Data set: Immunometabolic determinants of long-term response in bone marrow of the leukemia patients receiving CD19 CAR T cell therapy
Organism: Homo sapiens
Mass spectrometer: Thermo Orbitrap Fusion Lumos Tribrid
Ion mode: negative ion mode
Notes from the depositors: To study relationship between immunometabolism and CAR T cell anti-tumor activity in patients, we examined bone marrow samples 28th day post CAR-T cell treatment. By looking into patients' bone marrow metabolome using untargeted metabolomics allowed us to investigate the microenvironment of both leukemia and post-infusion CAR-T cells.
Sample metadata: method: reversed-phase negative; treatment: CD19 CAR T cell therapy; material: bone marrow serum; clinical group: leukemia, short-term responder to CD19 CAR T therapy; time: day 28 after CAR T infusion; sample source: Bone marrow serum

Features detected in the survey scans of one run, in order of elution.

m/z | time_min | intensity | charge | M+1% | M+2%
625.0503 | 12.72 | 4.8e5 | - | - | -
637.0344 | 12.72 | 4.1e5 | - | - | -
431.0328 | 12.72 | 3.9e5 | - | - | -
356.9791 | 12.72 | 3.9e5 | - | - | -
340.2033 | 12.72 | 3.7e5 | - | - | -
543.0094 | 12.73 | 1.2e6 | - | - | -
583.0398 | 12.73 | 1.1e6 | - | - | -
178.2969 | 12.73 | 1.0e6 | - | - | -
457.0115 | 12.73 | 1.0e6 | - | - | -
593.0066 | 12.73 | 9.6e5 | - | - | -
398.9894 | 12.73 | 9.6e5 | - | - | -
437.0049 | 12.73 | 9.3e5 | - | - | -
615.0460 | 12.73 | 8.4e5 | - | - | -
551.0156 | 12.73 | 7.7e5 | - | - | -
584.9989 | 12.73 | 4.8e5 | - | - | -
393.1719 | 12.73 | 4.4e5 | - | - | -
553.0318 | 12.73 | 3.9e5 | - | - | -
311.0136 | 12.73 | 3.4e5 | - | - | -
466.9771 | 12.73 | 3.4e5 | - | - | -
623.0170 | 12.74 | 6.3e5 | - | - | -
316.9855 | 12.74 | 6.2e5 | - | - | -
631.0418 | 12.74 | 5.0e5 | - | - | -
397.0299 | 12.74 | 4.1e5 | - | - | -
205.0092 | 12.74 | 3.8e5 | - | - | -
538.0211 | 12.74 | 3.6e5 | - | - | -
695.0168 | 12.75 | 5.3e5 | - | - | -
385.0299 | 12.75 | 4.3e5 | - | - | -
525.0374 | 12.75 | 3.9e5 | - | - | -
537.0383 | 12.75 | 3.6e5 | - | - | -
433.0301 | 12.75 | 3.3e5 | - | - | -
571.0414 | 12.77 | 4.1e5 | - | - | -
343.0200 | 12.77 | 3.8e5 | - | - | -
114.9341 | 12.77 | 3.6e5 | - | - | -
228.9902 | 12.78 | 5.4e5 | - | - | -
390.9827 | 12.78 | 4.9e5 | - | - | -
579.4993 | 12.78 | 4.2e5 | - | - | -
377.0230 | 12.78 | 3.9e5 | - | - | -
476.9997 | 12.79 | 9.5e5 | - | - | -
489.0181 | 12.79 | 8.2e5 | - | - | -
531.0276 | 12.79 | 7.4e5 | - | - | -
591.0102 | 12.79 | 7.4e5 | - | - | -
309.1743 | 12.79 | 5.5e5 | - | - | -
741.0395 | 12.79 | 4.3e5 | - | - | -
643.0408 | 12.80 | 9.7e5 | - | - | -
693.0367 | 12.80 | 9.4e5 | - | - | -
558.4610 | 12.80 | 6.2e5 | - | - | -
703.0412 | 12.80 | 5.8e5 | - | - | -
563.0345 | 12.80 | 4.4e5 | - | - | -
681.0378 | 12.82 | 7.2e5 | - | - | -
641.0460 | 12.82 | 5.4e5 | - | - | -
236.9959 | 12.82 | 5.1e5 | - | - | -
128.9968 | 12.82 | 3.9e5 | - | - | -
575.0157 | 12.83 | 1.2e6 | - | - | -
432.9930 | 12.83 | 1.0e6 | - | - | -
577.0118 | 12.83 | 1.0e6 | - | - | -
170.9875 | 12.83 | 9.7e5 | - | - | -
549.0379 | 12.83 | 6.5e5 | - | - | -
452.9811 | 12.83 | 6.2e5 | - | - | -
571.0225 | 12.83 | 6.1e5 | - | - | -
142.9925 | 12.83 | 5.1e5 | - | - | -
206.9884 | 12.83 | 4.6e5 | - | - | -
205.0093 | 12.83 | 4.5e5 | - | - | -
556.9871 | 12.83 | 4.5e5 | - | - | -
245.0031 | 12.83 | 4.4e5 | - | - | -
573.0383 | 12.83 | 4.2e5 | - | - | -
356.9793 | 12.83 | 3.7e5 | - | - | -
485.0051 | 12.84 | 1.2e6 | - | - | -
452.9989 | 12.84 | 1.2e6 | - | - | -
509.0061 | 12.84 | 1.1e6 | - | - | -
527.0150 | 12.84 | 1.1e6 | - | - | -
633.0363 | 12.84 | 1.1e6 | - | - | -
535.0022 | 12.84 | 1.0e6 | - | - | -
276.9914 | 12.84 | 1.0e6 | - | - | -
442.9961 | 12.84 | 1.0e6 | - | - | -
627.0298 | 12.84 | 9.2e5 | - | - | -
484.9873 | 12.84 | 8.8e5 | - | - | -
454.9959 | 12.84 | 8.6e5 | - | - | -
559.0214 | 12.84 | 8.1e5 | - | - | -
667.0229 | 12.84 | 8.0e5 | - | - | -
581.0254 | 12.84 | 7.1e5 | - | - | -
705.0219 | 12.84 | 6.1e5 | - | - | -
536.9999 | 12.84 | 5.6e5 | - | - | -
416.9809 | 12.84 | 4.9e5 | - | - | -
293.0041 | 12.84 | 4.4e5 | - | - | -
464.9993 | 12.85 | 1.1e6 | - | - | -
479.0150 | 12.85 | 1.1e6 | - | - | -
480.9929 | 12.85 | 1.1e6 | - | - | -
529.0120 | 12.85 | 1.0e6 | - | - | -
549.0182 | 12.85 | 1.0e6 | - | - | -
567.0282 | 12.85 | 1.0e6 | - | - | -
677.0270 | 12.85 | 9.5e5 | - | - | -
511.0213 | 12.85 | 9.0e5 | - | - | -
514.9963 | 12.85 | 8.8e5 | - | - | -
492.9933 | 12.85 | 7.8e5 | - | - | -
599.0355 | 12.85 | 7.8e5 | - | - | -
665.0421 | 12.85 | 7.5e5 | - | - | -
494.9906 | 12.85 | 6.4e5 | - | - | -
605.0271 | 12.85 | 5.9e5 | - | - | -
731.0349 | 12.85 | 5.9e5 | - | - | -
267.0064 | 12.85 | 4.6e5 | - | - | -
465.3048 | 12.85 | 3.9e5 | - | - | -
306.9827 | 12.85 | 3.8e5 | - | - | -
595.0230 | 12.86 | 1.2e6 | - | - | -
226.9947 | 12.86 | 1.1e6 | - | - | -
424.9870 | 12.86 | 1.1e6 | - | - | -
540.9930 | 12.86 | 9.9e5 | - | - | -
653.0073 | 12.86 | 9.0e5 | - | - | -
420.9928 | 12.86 | 8.9e5 | - | - | -
579.0091 | 12.86 | 8.8e5 | - | - | -
683.0325 | 12.86 | 8.4e5 | - | - | -
218.9885 | 12.86 | 8.2e5 | - | - | -
625.0131 | 12.86 | 8.1e5 | - | - | -
392.9804 | 12.86 | 8.0e5 | - | - | -
659.0369 | 12.86 | 7.6e5 | - | - | -
709.0331 | 12.86 | 7.3e5 | - | - | -
675.0099 | 12.86 | 7.0e5 | - | - | -
599.0161 | 12.86 | 6.3e5 | - | - | -
552.9929 | 12.86 | 6.2e5 | - | - | -
685.0134 | 12.86 | 6.2e5 | - | - | -
617.0048 | 12.86 | 6.1e5 | - | - | -
701.0225 | 12.86 | 5.7e5 | - | - | -
581.0447 | 12.86 | 3.6e5 | - | - | -
311.1689 | 12.87 | 1.1e6 | - | - | -
507.0088 | 12.87 | 1.0e6 | - | - | -
603.0098 | 12.87 | 1.0e6 | - | - | -
560.9995 | 12.87 | 1.0e6 | - | - | -
559.0033 | 12.87 | 9.6e5 | - | - | -
502.9959 | 12.87 | 9.6e5 | - | - | -
567.0085 | 12.87 | 9.0e5 | - | - | -
561.0187 | 12.87 | 8.3e5 | - | - | -
482.9900 | 12.87 | 7.7e5 | - | - | -
727.0241 | 12.87 | 6.7e5 | - | - | -
725.0416 | 12.87 | 6.5e5 | - | - | -
591.0288 | 12.87 | 6.5e5 | - | - | -
691.0436 | 12.87 | 5.9e5 | - | - | -
741.0400 | 12.87 | 5.5e5 | - | - | -
719.0396 | 12.87 | 4.5e5 | - | - | -
510.9838 | 12.87 | 4.1e5 | - | - | -
518.9899 | 12.88 | 1.2e6 | - | - | -
541.0131 | 12.88 | 9.7e5 | - | - | -
657.0199 | 12.88 | 8.4e5 | - | - | -
649.0320 | 12.88 | 8.2e5 | - | - | -
697.0124 | 12.88 | 8.0e5 | - | - | -
521.0248 | 12.88 | 6.2e5 | - | - | -
743.0310 | 12.88 | 5.8e5 | - | - | -
430.9960 | 12.89 | 1.2e6 | - | - | -
661.0309 | 12.89 | 1.2e6 | - | - | -
545.0055 | 12.89 | 1.1e6 | - | - | -
130.9925 | 12.89 | 1.1e6 | - | - | -
711.0274 | 12.89 | 1.0e6 | - | - | -
645.0204 | 12.89 | 1.0e6 | - | - | -
547.0027 | 12.89 | 9.5e5 | - | - | -
665.0063 | 12.89 | 9.2e5 | - | - | -
675.0461 | 12.89 | 8.6e5 | - | - | -
632.9999 | 12.89 | 7.9e5 | - | - | -
699.0294 | 12.89 | 7.2e5 | - | - | -
412.9869 | 12.89 | 7.1e5 | - | - | -
460.9870 | 12.89 | 6.8e5 | - | - | -
697.0454 | 12.89 | 6.6e5 | - | - | -
204.9893 | 12.89 | 6.4e5 | - | - | -
737.0275 | 12.89 | 5.8e5 | - | - | -
566.9901 | 12.89 | 5.4e5 | - | - | -
476.9805 | 12.89 | 5.2e5 | - | - | -
236.9793 | 12.89 | 4.0e5 | - | - | -
631.0240 | 12.89 | 3.9e5 | - | - | -
651.0270 | 12.90 | 1.3e6 | - | - | -
679.0212 | 12.90 | 1.3e6 | - | - | -
549.0001 | 12.90 | 1.2e6 | - | - | -
497.0057 | 12.90 | 1.2e6 | - | - | -
605.0055 | 12.90 | 1.2e6 | - | - | -
571.0029 | 12.90 | 1.2e6 | - | - | -
516.9935 | 12.90 | 1.2e6 | - | - | -
512.9991 | 12.90 | 1.2e6 | - | - | -
517.0116 | 12.90 | 1.1e6 | - | - | -
585.0192 | 12.90 | 1.1e6 | - | - | -
478.9964 | 12.90 | 1.1e6 | - | - | -
577.0322 | 12.90 | 1.0e6 | - | - | -
538.9968 | 12.90 | 1.0e6 | - | - | -
617.0257 | 12.90 | 1.0e6 | - | - | -
475.0023 | 12.90 | 1.0e6 | - | - | -
470.9894 | 12.90 | 9.6e5 | - | - | -
573.0197 | 12.90 | 9.5e5 | - | - | -
669.0175 | 12.90 | 9.3e5 | - | - | -
607.0228 | 12.90 | 9.2e5 | - | - | -
487.0022 | 12.90 | 9.1e5 | - | - | -
526.9967 | 12.90 | 9.0e5 | - | - | -
671.0356 | 12.90 | 8.8e5 | - | - | -
557.0061 | 12.90 | 8.7e5 | - | - | -
519.0089 | 12.90 | 8.6e5 | - | - | -
539.0158 | 12.90 | 8.3e5 | - | - | -
524.9996 | 12.90 | 8.2e5 | - | - | -
689.0257 | 12.90 | 7.9e5 | - | - | -
506.9902 | 12.90 | 7.7e5 | - | - | -
508.9866 | 12.90 | 7.7e5 | - | - | -
250.9948 | 12.90 | 7.7e5 | - | - | -
410.9897 | 12.90 | 7.5e5 | - | - | -
715.0369 | 12.90 | 7.4e5 | - | - | -
721.0325 | 12.90 | 7.3e5 | - | - | -
530.9898 | 12.90 | 7.0e5 | - | - | -
501.0182 | 12.90 | 7.0e5 | - | - | -
631.0036 | 12.90 | 6.9e5 | - | - | -
589.0129 | 12.90 | 6.8e5 | - | - | -
450.9839 | 12.90 | 6.8e5 | - | - | -
562.9958 | 12.90 | 6.7e5 | - | - | -
568.9862 | 12.90 | 6.6e5 | - | - | -
504.9932 | 12.90 | 6.6e5 | - | - | -
717.0195 | 12.90 | 6.5e5 | - | - | -
621.0002 | 12.90 | 6.4e5 | - | - | -
643.0035 | 12.90 | 6.4e5 | - | - | -
600.9935 | 12.90 | 6.4e5 | - | - | -
438.9835 | 12.90 | 6.2e5 | - | - | -
641.0254 | 12.90 | 6.1e5 | - | - | -
576.9933 | 12.90 | 5.7e5 | - | - | -
474.9839 | 12.90 | 5.6e5 | - | - | -
707.0508 | 12.90 | 5.6e5 | - | - | -
745.0147 | 12.90 | 5.5e5 | - | - | -
584.9987 | 12.90 | 5.5e5 | - | - | -
462.9843 | 12.90 | 5.5e5 | - | - | -
472.9867 | 12.90 | 5.4e5 | - | - | -
687.0325 | 12.90 | 5.2e5 | - | - | -
542.9902 | 12.90 | 5.1e5 | - | - | -
544.9872 | 12.90 | 5.0e5 | - | - | -
233.0043 | 12.90 | 5.0e5 | - | - | -
454.9774 | 12.90 | 4.9e5 | - | - | -
116.9957 | 12.90 | 4.7e5 | - | - | -
536.9803 | 12.90 | 4.4e5 | - | - | -
266.9880 | 12.90 | 4.1e5 | - | - | -
613.0136 | 12.91 | 1.2e6 | - | - | -
572.9990 | 12.91 | 1.1e6 | - | - | -
194.9884 | 12.91 | 9.9e5 | - | - | -
528.9934 | 12.91 | 9.7e5 | - | - | -
635.0166 | 12.91 | 9.6e5 | - | - | -
639.0292 | 12.91 | 9.2e5 | - | - | -
695.0174 | 12.91 | 8.6e5 | - | - | -
437.1621 | 12.91 | 8.5e5 | - | - | -
479.2840 | 12.91 | 7.8e5 | - | - | -
663.0110 | 12.91 | 7.8e5 | - | - | -
609.0188 | 12.91 | 7.1e5 | - | - | -
655.0241 | 12.91 | 6.7e5 | - | - | -
598.9969 | 12.91 | 6.5e5 | - | - | -
610.9966 | 12.91 | 6.5e5 | - | - | -
729.0175 | 12.91 | 6.5e5 | - | - | -
595.0022 | 12.91 | 6.2e5 | - | - | -
162.9824 | 12.91 | 5.9e5 | - | - | -
180.9731 | 12.91 | 5.9e5 | - | - | -
384.9352 | 12.91 | 5.9e5 | - | - | -
574.9965 | 12.91 | 5.2e5 | - | - | -
607.0029 | 12.91 | 4.9e5 | - | - | -
801.0389 | 12.91 | 4.8e5 | - | - | -
200.9980 | 12.91 | 4.3e5 | - | - | -
722.5139 | 12.91 | 4.2e5 | - | - | -
248.9605 | 12.92 | 1.2e6 | - | - | -
316.9481 | 12.92 | 8.6e5 | - | - | -
738.5090 | 12.92 | 5.1e5 | - | - | -
870.5482 | 12.93 | 1.2e6 | 1 | 49 | -
766.5401 | 12.93 | 5.8e5 | - | - | -
856.6073 | 12.93 | 5.2e5 | - | - | -
188.9979 | 12.93 | 4.7e5 | - | - | -
114.9341 | 12.95 | 4.3e5 | - | - | -
260.9162 | 12.96 | 8.9e5 | - | - | -
626.7620 | 12.96 | 7.3e5 | - | - | -
330.8309 | 12.96 | 6.5e5 | - | - | -
625.7641 | 12.96 | 5.4e5 | - | - | -
624.7657 | 12.96 | 5.0e5 | - | - | -
133.9236 | 12.96 | 4.9e5 | - | - | -
628.7585 | 12.96 | 3.9e5 | - | - | -
136.8946 | 12.96 | 3.5e5 | - | - | -
113.9262 | 12.96 | 3.5e5 | - | - | -
410.8431 | 12.97 | 1.1e6 | - | - | -
556.7777 | 12.97 | 1.1e6 | - | - | -
331.8288 | 12.97 | 9.9e5 | - | - | -
390.8419 | 12.97 | 9.1e5 | - | - | -
950.4908 | 12.97 | 4.6e5 | - | - | -
774.6928 | 12.97 | 3.2e5 | - | - | -
487.7675 | 12.97 | 2.6e5 | - | - | -
704.7092 | 12.97 | 2.5e5 | - | - | -
409.8453 | 12.98 | 1.0e6 | - | - | -
706.7049 | 12.98 | 8.7e5 | - | - | -
557.7759 | 12.98 | 7.3e5 | - | - | -
206.8743 | 12.98 | 3.7e5 | - | - | -
150.9163 | 12.98 | 2.9e5 | - | - | -
142.9290 | 12.98 | 2.3e5 | - | - | -
853.6374 | 12.98 | 1.9e5 | - | - | -
346.8495 | 12.99 | 8.6e5 | - | - | -
707.7031 | 12.99 | 8.1e5 | - | - | -
150.9344 | 12.99 | 7.5e5 | - | - | -
708.7012 | 12.99 | 6.8e5 | - | - | -
705.7069 | 12.99 | 5.4e5 | - | - | -
709.6996 | 12.99 | 5.1e5 | - | - | -
854.6358 | 12.99 | 4.5e5 | - | - | -
479.7597 | 12.99 | 4.3e5 | - | - | -
208.8698 | 12.99 | 3.6e5 | - | - | -
858.6265 | 12.99 | 3.6e5 | 1 | 59 | -
680.7051 | 12.99 | 3.1e5 | - | - | -
788.1456 | 12.99 | 3.1e5 | 1 | 79 | 59
784.6514 | 12.99 | 3.1e5 | - | - | -
630.6854 | 12.99 | 3.1e5 | - | - | -
300.8619 | 12.99 | 2.6e5 | - | - | -
483.7528 | 12.99 | 2.3e5 | - | - | -
664.6769 | 12.99 | 2.3e5 | - | - | -
862.1099 | 12.99 | 2.2e5 | 2 | 90 | -
744.6208 | 12.99 | 2.2e5 | - | - | -
787.1471 | 12.99 | 2.1e5 | - | - | -
682.7025 | 12.99 | 1.8e5 | - | - | -
785.6498 | 13.00 | 1.1e6 | - | - | -
296.8699 | 13.00 | 9.4e5 | - | - | -
483.7755 | 13.00 | 9.0e5 | - | - | -
333.8251 | 13.00 | 7.3e5 | - | - | -
481.7559 | 13.00 | 5.0e5 | - | - | -
855.6337 | 13.00 | 4.8e5 | 1 | 81 | 78
250.8642 | 13.00 | 4.6e5 | - | - | -
252.8597 | 13.00 | 3.9e5 | - | - | -
196.9218 | 13.00 | 3.5e5 | - | - | -
678.7098 | 13.00 | 3.2e5 | - | - | -
679.7071 | 13.00 | 3.2e5 | - | - | -
745.6184 | 13.00 | 3.0e5 | - | - | -
782.6310 | 13.00 | 2.9e5 | - | - | -
628.6890 | 13.00 | 2.6e5 | - | - | -
760.6492 | 13.00 | 2.5e5 | - | - | -
774.1478 | 13.00 | 2.4e5 | - | - | -
826.6388 | 13.00 | 2.0e5 | - | - | -
612.7184 | 13.00 | 1.8e5 | - | - | -
1005.5593 | 13.00 | 1.7e5 | - | - | -
299.8632 | 13.01 | 1.2e6 | - | - | -
563.7183 | 13.01 | 7.6e5 | - | - | -
712.6479 | 13.01 | 7.6e5 | - | - | -
937.5726 | 13.01 | 6.2e5 | 1 | 76 | 58
634.7005 | 13.01 | 4.8e5 | 1 | 61 | -
861.5750 | 13.01 | 4.3e5 | - | - | -
253.8574 | 13.01 | 4.2e5 | - | - | -
935.5765 | 13.01 | 4.1e5 | - | - | -
482.7540 | 13.01 | 3.4e5 | - | - | -
315.8581 | 13.01 | 2.8e5 | - | - | -
934.5781 | 13.01 | 2.7e5 | - | - | -
783.6298 | 13.01 | 2.7e5 | - | - | -
629.6874 | 13.01 | 2.6e5 | - | - | -
462.7913 | 13.01 | 2.6e5 | - | - | -
761.6472 | 13.01 | 2.6e5 | - | - | -
829.6339 | 13.01 | 2.4e5 | - | - | -
748.6120 | 13.01 | 2.4e5 | - | - | -
848.6119 | 13.01 | 2.4e5 | - | - | -
677.7121 | 13.01 | 2.4e5 | - | - | -
759.6511 | 13.01 | 2.3e5 | - | - | -
827.6371 | 13.01 | 2.1e5 | - | - | -
775.6448 | 13.01 | 2.1e5 | 2 | 98 | -
849.6100 | 13.01 | 2.1e5 | - | - | -
335.8217 | 13.01 | 2.0e5 | - | - | -
463.7890 | 13.01 | 2.0e5 | - | - | -
997.4688 | 13.01 | 1.8e5 | - | - | -
1100.4204 | 13.01 | 1.8e5 | - | - | -
713.6456 | 13.02 | 1.2e6 | - | - | -
715.6419 | 13.02 | 1.1e6 | 1 | 69 | 40
863.5716 | 13.02 | 6.3e5 | 1 | 74 | 58
347.8500 | 13.02 | 6.0e5 | - | - | -
936.5750 | 13.02 | 6.0e5 | - | - | -
862.5734 | 13.02 | 5.5e5 | - | - | -
480.7575 | 13.02 | 4.9e5 | - | - | -
254.8755 | 13.02 | 4.0e5 | - | - | -
632.7049 | 13.02 | 3.7e5 | - | - | -
494.7621 | 13.02 | 2.9e5 | - | - | -
747.6135 | 13.02 | 2.6e5 | - | - | -
416.7858 | 13.02 | 2.3e5 | - | - | -
610.7226 | 13.02 | 2.0e5 | - | - | -
130.9289 | 13.02 | 1.9e5 | - | - | -
358.8475 | 13.02 | 1.8e5 | - | - | -
484.7737 | 13.03 | 6.8e5 | - | - | -
487.7874 | 13.03 | 5.7e5 | - | - | -
746.6159 | 13.03 | 3.3e5 | - | - | -
711.6493 | 13.03 | 3.2e5 | - | - | -
486.7897 | 13.03 | 3.0e5 | - | - | -
130.9397 | 13.03 | 2.9e5 | - | - | -
864.1068 | 13.03 | 2.6e5 | - | - | -
417.7839 | 13.03 | 2.5e5 | - | - | -
781.6328 | 13.03 | 2.4e5 | - | - | -
681.7037 | 13.03 | 2.0e5 | - | - | -
106.9265 | 13.03 | 2.0e5 | - | - | -
570.7077 | 13.03 | 1.9e5 | - | - | -
301.8608 | 13.03 | 1.8e5 | - | - | -
597.6880 | 13.03 | 1.7e5 | - | - | -
314.8606 | 13.03 | 1.2e6 | - | - | -
251.8620 | 13.03 | 8.6e5 | - | - | -
190.9272 | 13.03 | 7.0e5 | - | - | -
633.7027 | 13.03 | 6.6e5 | - | - | -
146.9372 | 13.03 | 5.2e5 | - | - | -
604.7676 | 13.03 | 5.2e5 | - | - | -
495.7604 | 13.03 | 4.5e5 | - | - | -
605.7662 | 13.03 | 4.4e5 | 1 | 58 | 40
105.9470 | 13.03 | 4.0e5 | - | - | -
270.8704 | 13.03 | 3.7e5 | - | - | -
207.8722 | 13.03 | 2.8e5 | - | - | -
458.8338 | 13.03 | 2.6e5 | - | - | -
134.9372 | 13.03 | 2.6e5 | - | - | -
341.8328 | 13.03 | 2.5e5 | - | - | -
974.4918 | 13.03 | 1.9e5 | - | - | -
485.7712 | 13.04 | 1.2e6 | 1 | 24 | -
455.8383 | 13.04 | 8.4e5 | - | - | -
456.8368 | 13.04 | 8.3e5 | - | - | -
334.8237 | 13.04 | 6.1e5 | - | - | -
603.7697 | 13.04 | 3.2e5 | - | - | -
454.8406 | 13.04 | 3.0e5 | - | - | -
